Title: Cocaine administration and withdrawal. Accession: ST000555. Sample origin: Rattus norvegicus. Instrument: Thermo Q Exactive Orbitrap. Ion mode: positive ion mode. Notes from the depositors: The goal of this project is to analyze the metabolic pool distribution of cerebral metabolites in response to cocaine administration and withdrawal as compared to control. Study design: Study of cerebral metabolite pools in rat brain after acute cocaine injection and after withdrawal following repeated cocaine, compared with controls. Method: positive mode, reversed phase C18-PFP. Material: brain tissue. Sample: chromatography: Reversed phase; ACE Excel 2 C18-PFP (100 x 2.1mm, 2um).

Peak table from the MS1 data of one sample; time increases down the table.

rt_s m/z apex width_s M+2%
205 877.0 2.8e4 3 -
206 329.4 4.7e4 7 -
206 131.3 4.2e4 3 -
206 166.2 1.0e5 3 -
206 446.9 7.8e4 4 -
206 748.5 3.1e4 4 -
206 258.2 2.9e4 4 -
206 829.7 2.8e4 4 -
206 309.9 2.8e4 3 -
207 335.2 7.8e4 2 -
207 424.2 4.9e4 4 -
207 318.2 3.9e4 3 -
207 834.9 3.7e4 3 -
207 426.3 3.7e4 3 -
207 564.1 3.6e4 3 -
207 618.6 3.3e4 3 -
207 337.9 3.1e4 3 -
207 883.4 3.0e4 3 -
207 299.1 2.8e4 8 -
207 270.1 1.2e5 3 -
207 448.9 1.2e5 4 -
207 383.9 1.2e5 3 -
207 657.6 1.1e5 2 -
207 449.8 1.1e5 3 -
207 605.9 8.3e4 3 -
207 603.8 7.8e4 2 -
207 313.0 7.0e4 3 -
207 298.0 6.6e4 4 -
207 423.2 6.3e4 4 -
207 745.1 5.7e4 2 -
207 133.2 5.7e4 80 -
207 384.9 5.4e4 2 -
207 580.1 4.3e4 3 -
207 607.8 4.2e4 5 -
207 822.0 4.0e4 2 -
207 415.2 4.0e4 3 -
207 427.2 3.5e4 3 -
207 316.0 3.4e4 6 -
207 417.1 3.4e4 4 -
207 749.1 3.3e4 4 -
207 610.1 2.8e4 3 -
208 602.8 1.1e5 3 -
208 604.8 1.0e5 3 -
208 314.9 8.8e4 4 -
208 136.2 8.4e4 4 -
208 311.9 8.2e4 3 -
208 593.1 8.0e4 2 -
208 599.9 7.1e4 3 -
208 849.8 6.9e4 3 -
208 766.9 6.4e4 3 -
208 331.0 5.7e4 3 -
208 579.1 5.3e4 3 -
208 884.3 4.4e4 3 -
208 297.2 4.3e4 3 -
208 425.2 4.1e4 4 -
208 435.7 4.0e4 3 -
208 332.1 3.8e4 4 -
208 773.6 3.7e4 2 -
208 775.6 3.0e4 2 -
208 839.0 2.7e4 3 -
208 738.0 1.1e5 2 -
208 250.0 1.1e5 2 -
208 134.3 6.6e4 4 -
208 382.2 6.1e4 3 -
208 759.0 6.0e4 1 -
208 314.1 4.1e4 5 -
208 784.7 3.9e4 3 -
208 602.0 3.4e4 3 -
208 768.4 3.4e4 3 -
208 238.1 1.3e5 3 27
208 445.9 1.1e5 4 -
208 179.2 8.8e4 4 -
208 255.1 8.7e4 2 -
208 448.0 8.7e4 4 -
208 737.4 6.8e4 4 -
208 849.5 6.4e4 2 -
208 215.1 5.2e4 3 -
208 770.5 4.9e4 4 -
208 708.4 4.1e4 5 -
208 434.7 4.0e4 3 -
208 690.9 4.0e4 3 -
208 436.9 3.4e4 3 -
208 592.2 3.2e4 1 -
208 688.9 2.9e4 2 -
209 445.0 4.5e4 4 -
209 289.1 4.0e4 5 -
209 803.3 3.4e4 2 -
209 920.7 4.2e4 3 -
209 394.3 4.2e4 2 -
209 214.0 7.9e4 3 -
209 330.0 3.9e4 8 -
209 140.2 2.9e4 3 -
210 260.1 5.7e4 3 -
210 209.9 5.0e4 22 -
210 859.5 3.2e4 3 -
210 218.0 5.7e4 5 -
210 851.1 3.0e4 2 -
211 357.9 6.4e4 3 -
211 188.0 3.8e4 14 -
211 186.1 1.3e5 59 -
211 696.4 9.2e4 2 24
211 348.8 5.6e4 2 -
211 340.3 4.9e4 2 -
211 226.1 3.4e4 5 -
212 390.3 9.1e4 2 13
212 902.5 2.9e4 2 -
212 416.3 5.8e4 2 -
212 208.1 5.4e4 4 -
212 399.3 3.6e4 3 -
212 824.6 3.4e4 7 -
212 225.1 3.3e4 5 -
212 714.1 3.0e4 2 -
213 343.2 8.0e4 2 -
213 344.2 3.6e4 2 -
213 346.2 3.3e4 3 -
213 814.2 3.3e4 1 -
214 764.6 1.1e5 3 -
214 306.1 8.9e4 2 14
214 807.0 4.8e4 5 -
214 224.1 4.6e4 10 -
214 206.9 4.6e4 7 -
214 221.0 3.6e4 4 -
214 290.1 3.6e4 3 -
214 372.2 3.5e4 2 -
215 370.7 7.3e4 3 -
215 318.2 2.8e4 3 -
215 688.4 2.7e4 5 -
215 95.4 1.1e5 5 -
215 853.2 6.7e4 4 -
215 740.4 5.8e4 3 23
215 381.9 5.5e4 2 -
215 304.1 5.2e4 4 -
215 377.2 4.5e4 3 -
215 371.4 4.4e4 2 -
215 362.3 4.1e4 2 -
215 745.6 4.0e4 5 -
215 700.2 2.8e4 2 -
216 920.6 5.9e4 3 -
216 823.8 3.6e4 3 -
216 828.7 8.9e4 3 -
216 438.3 5.1e4 3 -
216 162.0 4.1e4 12 -
216 421.3 3.9e4 2 -
216 891.8 3.8e4 4 -
216 862.6 2.8e4 2 -
216 921.9 2.8e4 3 -
217 145.2 1.1e5 60 -
217 273.2 4.2e4 7 -
217 268.0 3.1e4 7 -
217 913.9 2.9e4 4 -
217 817.6 1.2e5 2 -
217 235.1 3.2e4 3 -
217 251.1 2.7e4 10 -
218 352.3 6.6e4 2 18
218 141.2 3.5e4 5 -
218 905.4 3.1e4 4 -
218 345.2 5.0e4 2 -
218 394.3 4.2e4 2 -
219 401.9 8.7e4 3 -
219 896.8 2.9e4 3 -
219 158.2 2.8e4 5 -
219 392.9 9.0e4 2 -
219 403.9 5.7e4 2 -
219 384.2 4.4e4 2 -
219 834.9 4.0e4 4 -
219 784.4 3.7e4 2 -
219 220.1 6.3e4 3 -
219 901.6 4.0e4 4 -
219 121.2 4.0e4 9 -
219 460.3 3.9e4 4 -
220 540.3 4.9e4 2 -
220 416.3 2.8e4 1 -
220 382.1 2.8e4 4 -
221 433.1 2.9e4 4 -
221 312.8 7.8e4 4 -
221 315.9 4.2e4 4 -
221 373.1 3.2e4 3 -
221 466.3 3.1e4 2 -
221 429.9 1.1e5 2 -
221 476.6 1.1e5 2 -
221 415.8 1.0e5 2 -
221 395.4 9.0e4 2 -
221 431.0 8.4e4 3 -
221 359.2 7.7e4 3 -
221 394.5 7.3e4 3 -
221 409.0 6.4e4 2 -
221 400.1 6.3e4 2 -
221 363.2 6.2e4 2 -
221 396.6 5.8e4 3 -
221 477.6 5.6e4 2 -
221 416.9 5.5e4 2 -
221 467.4 4.9e4 1 -
221 443.9 4.2e4 2 -
221 322.0 4.2e4 3 -
221 281.9 4.1e4 3 -
221 429.1 4.1e4 2 -
221 362.2 4.1e4 3 -
221 411.1 3.9e4 3 -
221 290.0 3.9e4 4 -
221 490.2 3.5e4 2 -
221 319.4 3.4e4 5 -
221 387.1 3.3e4 4 -
221 408.1 3.2e4 2 -
221 557.7 3.2e4 2 -
221 479.4 3.1e4 2 -
221 89.3 3.1e4 20 -
221 364.2 3.1e4 3 -
221 324.9 3.0e4 3 -
221 881.4 2.9e4 2 -
221 386.2 2.9e4 3 -
222 361.2 6.6e4 3 -
222 407.1 6.5e4 2 -
222 399.4 6.1e4 1 -
222 432.0 5.9e4 3 -
222 555.6 5.6e4 2 -
222 396.1 5.2e4 2 -
222 190.1 5.1e4 4 -
222 321.5 4.9e4 3 -
222 478.7 4.2e4 2 -
222 549.7 3.9e4 2 -
222 556.6 3.9e4 3 -
222 312.1 3.8e4 7 -
222 398.2 3.7e4 4 -
222 315.0 3.3e4 4 -
222 414.1 3.1e4 3 -
222 550.8 3.1e4 2 -
222 459.5 2.8e4 5 -
222 904.3 2.8e4 5 -
222 292.0 2.8e4 5 -
222 414.9 8.1e4 3 -
222 360.2 5.7e4 4 -
222 828.4 5.6e4 2 -
222 297.1 3.3e4 1 -
222 482.3 3.1e4 4 -
222 794.0 2.7e4 5 -
223 378.0 1.0e5 2 -
223 377.0 7.2e4 2 -
223 345.2 7.0e4 2 -
223 406.1 4.6e4 2 -
223 425.8 4.1e4 2 -
223 346.2 3.6e4 3 -
223 376.1 5.7e4 3 -
223 562.4 5.7e4 4 -
223 276.2 5.0e4 2 -
223 125.2 2.9e4 22 -
223 185.2 1.0e5 4 -
223 103.2 5.0e4 60 -
223 881.5 2.7e4 7 -
224 375.1 4.6e4 2 -
225 874.2 6.2e4 3 -
225 749.5 3.8e4 3 -
225 295.1 2.9e4 2 -
225 584.5 6.5e4 3 -
225 194.1 6.2e4 6 -
225 852.4 5.4e4 3 -
225 218.1 4.6e4 5 -
225 438.2 4.6e4 2 -
225 505.0 3.2e4 3 -
225 428.3 6.4e4 2 -
225 504.3 4.5e4 2 -
226 436.8 1.0e5 2 -
226 447.9 6.8e4 2 -
226 872.5 4.2e4 2 -
226 873.6 4.1e4 3 -
226 445.9 1.1e5 2 -
227 230.1 6.2e4 4 -
227 849.1 4.0e4 3 -
227 340.2 5.1e4 3 -
227 272.0 4.7e4 4 -
227 271.1 3.6e4 4 -
227 216.1 3.4e4 7 -
227 363.1 3.2e4 3 -
227 229.2 3.2e4 5 -
227 287.1 2.8e4 6 -
227 165.1 8.8e4 4 -
227 193.2 6.3e4 4 -
227 228.1 5.9e4 3 -
227 490.2 2.9e4 3 -
227 628.8 2.8e4 4 -
228 871.7 3.6e4 7 -
228 883.7 3.1e4 4 -
228 489.3 2.9e4 2 -
228 460.3 5.8e4 2 -
228 606.9 4.5e4 5 -
228 211.1 3.4e4 8 -
229 458.8 9.7e4 2 -
229 952.6 5.8e4 5 -
229 351.0 5.4e4 2 -
229 470.2 4.9e4 2 -
229 316.1 4.2e4 3 -
229 460.9 3.2e4 3 -
229 929.7 2.9e4 2 -
229 95.3 9.7e4 7 -
229 450.3 7.7e4 2 -
229 317.2 6.9e4 2 -
229 206.2 6.3e4 3 -
229 469.9 5.0e4 3 -
229 170.2 4.4e4 30 -
229 872.8 3.6e4 3 -
229 970.6 3.0e4 2 -
229 857.5 8.1e4 3 -
229 333.2 7.0e4 3 -
229 952.8 5.9e4 4 -
229 714.7 5.9e4 3 -
229 189.1 4.1e4 3 -
230 157.2 3.7e4 5 -
230 628.3 6.2e4 3 -
230 922.1 4.7e4 4 -
230 966.2 3.6e4 3 -
230 716.7 3.0e4 2 -
231 334.2 9.8e4 3 -
231 352.1 9.6e4 3 -
231 620.8 8.4e4 2 -
231 619.8 8.2e4 2 -
231 627.0 7.6e4 2 -
231 725.0 6.3e4 4 -
231 325.3 5.5e4 3 -
231 403.1 4.9e4 3 -
231 411.1 4.5e4 3 -
231 624.2 4.1e4 2 -
231 304.2 4.1e4 3 -
231 635.0 4.1e4 4 -
231 931.5 3.2e4 3 -
231 387.1 3.1e4 3 -
231 633.8 2.8e4 5 -
231 134.2 2.7e4 4 -
231 601.8 1.2e5 2 -
231 303.2 1.1e5 3 -
231 324.2 1.1e5 3 -
231 401.0 1.1e5 3 -
231 626.0 1.0e5 2 -
231 625.1 9.3e4 3 -
231 404.1 7.6e4 3 -
231 405.1 5.0e4 3 -
231 482.3 4.9e4 3 -
231 497.2 4.8e4 3 -
231 657.1 4.5e4 3 -
231 406.1 4.1e4 3 -
231 629.1 4.1e4 2 -
231 635.5 3.9e4 3 -
231 391.0 3.9e4 3 -
231 656.1 3.9e4 4 -
231 922.5 3.7e4 2 -
231 926.8 3.6e4 2 -
231 392.0 3.5e4 3 -
231 410.2 3.0e4 5 -
231 941.2 2.8e4 2 -
231 886.8 2.7e4 4 -
231 927.4 2.7e4 3 -
232 402.1 8.1e4 3 -
232 472.2 7.3e4 2 -
232 799.6 5.6e4 2 -
232 496.2 4.7e4 2 -
232 299.4 4.4e4 3 -
232 921.1 4.1e4 3 -
232 850.1 3.7e4 3 -
232 410.1 3.5e4 3 -
232 412.2 3.4e4 3 -
232 980.6 3.3e4 2 -
232 413.3 3.2e4 3 -
232 386.2 2.8e4 4 -
232 651.0 4.4e4 3 -
232 173.0 9.1e4 41 -
232 650.4 4.9e4 3 -
232 190.1 3.7e4 4 -
233 222.1 4.0e4 3 -
233 335.2 3.6e4 5 -
233 570.3 2.7e4 2 -
233 842.7 3.0e4 7 -
233 148.1 3.0e4 8 -
234 503.0 9.9e4 3 23
234 129.2 6.4e4 5 -
234 513.8 5.1e4 2 -
234 672.4 3.7e4 5 -
234 494.3 3.5e4 3 -
234 454.4 3.0e4 4 -
234 159.2 7.3e4 3 -
234 976.3 4.9e4 8 -
234 284.0 3.4e4 3 -
234 191.2 3.4e4 11 -
234 274.1 3.0e4 4 -
235 306.2 1.2e5 4 -
235 972.7 7.7e4 3 -
235 293.0 7.0e4 3 -
235 211.3 6.0e4 3 -
235 146.3 5.4e4 9 -
235 177.0 4.0e4 56 -
235 164.1 6.9e4 8 -
235 293.0 6.9e4 3 -
235 217.1 5.6e4 6 -
235 329.3 3.1e4 8 -
235 154.3 3.0e4 3 -
236 294.2 5.2e4 3 -
236 318.2 4.2e4 3 -
236 176.1 3.0e4 19 -
236 841.7 2.8e4 4 -
236 904.9 6.4e4 2 -
237 524.9 8.4e4 3 -
237 203.1 7.8e4 3 -
237 305.1 5.5e4 3 -
